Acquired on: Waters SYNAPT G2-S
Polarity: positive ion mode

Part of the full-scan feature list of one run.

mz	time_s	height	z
491.296	562	1.7e3	-
535.324	562	1.3e3	-
517.369	562	1.1e3	-
307.187	562	3.9e2	-
251.125	562	3.7e2	-
403.244	565	2.6e3	-
103.956	565	1.2e3	-
536.162	565	1.1e3	-
453.288	565	6.8e2	-
136.048	565	6.0e2	-
407.275	565	4.9e2	-
664.510	565	4.8e2	-
577.245	565	4.0e2	-
133.086	565	3.7e2	-
402.357	565	3.4e2	-
333.151	565	2.9e2	-
659.284	570	3.0e3	-
171.149	570	2.0e3	-
557.091	570	1.8e3	1
735.517	570	1.7e3	-
691.493	570	9.2e2	-
194.117	570	8.4e2	-
665.515	570	6.3e2	-
541.117	570	5.0e2	-
351.253	570	4.3e2	-
245.134	570	3.9e2	-
114.092	570	3.5e2	-
621.269	570	3.4e2	-
391.279	570	3.4e2	-
679.438	570	2.7e2	-
399.306	574	2.7e3	1
371.255	574	2.1e3	-
114.066	574	1.7e3	-
383.275	574	1.3e3	-
385.176	574	1.1e3	-
329.229	574	6.8e2	-
333.275	574	5.5e2	-
319.260	574	5.1e2	-
401.151	574	5.1e2	-
141.066	574	4.6e2	-
329.206	574	4.1e2	-
339.155	574	3.5e2	-
287.147	574	3.4e2	-
273.131	574	3.4e2	-
221.114	574	2.2e2	-
256.263	577	2.3e3	-
200.863	577	1.4e3	-
185.115	577	1.1e3	-
405.173	577	8.6e2	-
413.321	577	7.3e2	-
664.519	577	7.3e2	-
503.332	577	6.9e2	-
164.930	577	5.0e2	-
221.162	577	4.8e2	-
333.334	577	4.7e2	-
229.154	577	4.2e2	-
430.244	577	3.2e2	-
365.104	577	2.9e2	-
793.558	582	2.2e3	-
282.278	582	1.7e3	-
182.057	582	1.1e3	-
481.311	582	1.0e3	-
609.357	582	7.0e2	-
368.871	582	6.7e2	-
152.022	582	6.0e2	-
132.078	582	4.9e2	-
320.862	582	4.7e2	-
335.255	582	4.3e2	-
361.233	582	3.6e2	-
153.066	582	3.5e2	-
236.997	582	3.4e2	-
685.432	582	3.2e2	-
465.173	582	2.8e2	-
270.278	585	1.8e3	-
427.299	585	1.5e3	-
252.876	585	7.5e2	-
145.105	585	4.4e2	-
100.076	585	4.0e2	-
361.244	585	3.9e2	-
559.377	585	3.3e2	-
327.248	585	3.0e2	-
377.176	585	2.3e2	-
258.278	590	7.7e2	-
353.264	590	6.5e2	-
250.175	590	6.2e2	-
733.548	590	4.1e2	-
441.318	590	3.7e2	-
399.249	590	3.7e2	-
227.127	590	3.6e2	-
266.171	590	3.3e2	-
329.192	590	3.2e2	-
133.076	590	2.5e2	-
677.474	594	1.6e3	-
213.146	594	1.1e3	-
402.356	594	6.8e2	-
339.250	594	6.7e2	-
359.103	594	6.4e2	-
336.836	594	5.9e2	-
457.343	594	5.3e2	-
533.217	594	4.3e2	-
189.114	594	4.2e2	-
161.108	594	4.2e2	-
147.092	594	3.8e2	-
150.977	594	3.2e2	-
259.094	594	3.0e2	-
385.270	598	2.7e3	-
184.889	598	2.2e3	-
327.099	598	1.9e3	-
501.371	598	1.4e3	-
457.324	598	1.2e3	-
637.389	598	1.1e3	-
509.343	598	1.0e3	-
109.076	598	8.3e2	-
224.029	598	6.9e2	-
545.398	598	6.0e2	-
495.329	598	5.5e2	-
137.071	598	4.1e2	-
384.844	598	2.9e2	-
343.130	602	1.6e3	1
174.127	602	1.4e3	-
472.805	602	8.1e2	-
845.696	602	3.3e2	-
466.316	605	2.4e3	-
166.084	605	2.2e3	-
279.093	605	1.8e3	1
249.184	605	1.6e3	-
377.209	605	1.4e3	-
236.167	605	1.2e3	-
176.119	605	1.1e3	-
350.251	605	7.2e2	-
293.172	605	5.2e2	-
398.239	605	5.1e2	-
787.583	605	4.7e2	-
663.455	605	4.1e2	-
705.525	605	3.4e2	-
310.202	605	2.8e2	-
284.293	610	1.3e3	-
125.091	610	8.7e2	-
135.003	610	6.9e2	-
846.693	610	4.4e2	-
157.083	610	3.9e2	-
277.105	610	3.5e2	-
385.233	614	2.4e3	-
285.130	614	6.6e2	-
540.796	614	5.2e2	-
167.117	614	4.3e2	-
261.144	614	3.9e2	-
259.151	614	3.7e2	-
305.158	614	3.6e2	-
427.337	619	3.4e3	-
495.337	619	2.6e3	-
471.364	619	2.5e3	-
515.388	619	8.6e2	-
485.300	619	5.5e2	-
284.329	619	4.6e2	-
666.816	619	4.5e2	-
565.384	622	1.9e3	-
623.371	622	1.4e3	-
226.157	622	4.8e2	-
373.219	622	4.6e2	-
272.152	622	3.4e2	-
203.129	622	3.1e2	-
776.793	622	3.1e2	-
349.269	627	1.4e3	-
231.122	627	6.1e2	-
167.080	627	3.7e2	-
128.954	627	3.3e2	-
339.156	627	3.3e2	-
421.236	627	3.3e2	-
724.774	627	3.3e2	-
273.130	627	2.8e2	-
524.357	630	3.0e3	-
207.110	630	7.6e2	-
329.189	630	6.4e2	-
277.103	630	5.6e2	-
360.361	630	5.4e2	-
136.022	630	5.3e2	-
303.104	630	4.9e2	-
493.221	630	2.8e2	-
301.074	634	1.5e3	1
745.587	634	1.0e3	-
174.082	634	7.0e2	-
706.508	634	5.9e2	-
268.849	634	5.3e2	-
139.097	634	4.4e2	-
138.056	634	3.3e2	-
126.078	634	3.3e2	-
121.040	634	2.9e2	-
233.077	639	1.0e3	-
216.836	639	8.1e2	-
634.871	639	6.3e2	-
153.102	639	4.4e2	-
149.082	639	4.2e2	-
551.624	639	4.0e2	-
338.105	639	3.4e2	-
706.131	639	3.1e2	-
441.352	642	2.0e3	-
279.156	642	3.7e2	-
165.102	642	3.3e2	-
168.113	642	2.4e2	-
